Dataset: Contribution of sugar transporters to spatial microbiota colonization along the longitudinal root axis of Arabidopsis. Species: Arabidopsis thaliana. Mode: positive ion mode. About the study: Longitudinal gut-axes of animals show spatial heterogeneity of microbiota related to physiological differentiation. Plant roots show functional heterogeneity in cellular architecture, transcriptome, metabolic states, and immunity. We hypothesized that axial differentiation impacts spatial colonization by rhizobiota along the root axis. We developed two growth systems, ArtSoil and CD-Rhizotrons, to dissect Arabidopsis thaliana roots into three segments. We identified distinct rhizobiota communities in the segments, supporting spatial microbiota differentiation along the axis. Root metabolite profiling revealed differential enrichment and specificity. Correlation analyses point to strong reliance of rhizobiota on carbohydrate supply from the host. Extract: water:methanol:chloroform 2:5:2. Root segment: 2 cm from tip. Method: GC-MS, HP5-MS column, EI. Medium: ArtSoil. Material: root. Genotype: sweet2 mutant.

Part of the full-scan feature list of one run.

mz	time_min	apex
241.0	14.74	2.6e3
303.1	14.74	2.6e3
111.0	14.74	2.1e3
272.1	14.74	1.6e3
102.1	14.75	1.1e4
172.1	14.75	9.7e3
142.0	14.75	9.3e3
83.0	14.75	9.2e3
202.1	14.75	7.5e3
245.1	14.75	7.1e3
265.1	14.75	6.4e3
331.1	14.75	5.3e3
358.1	14.75	5.3e3
144.0	14.75	4.1e3
82.0	14.75	4.1e3
187.0	14.75	3.9e3
70.0	14.75	3.4e3
360.1	14.75	2.5e3
254.1	14.75	2.0e3
236.0	14.75	1.8e3
182.0	14.75	1.6e3
68.0	14.75	1.6e3
244.1	14.75	1.5e4
246.1	14.75	1.4e4
269.1	14.75	1.3e4
376.2	14.75	1.3e4
114.0	14.75	1.2e4
175.0	14.75	1.1e4
173.1	14.75	1.1e4
275.1	14.75	1.1e4
210.1	14.75	1.0e4
145.0	14.75	9.7e3
186.0	14.75	9.6e3
276.1	14.75	9.3e3
115.0	14.75	8.9e3
344.1	14.75	8.8e3
243.1	14.75	8.7e3
332.1	14.75	8.5e3
215.0	14.75	8.5e3
128.1	14.75	8.3e3
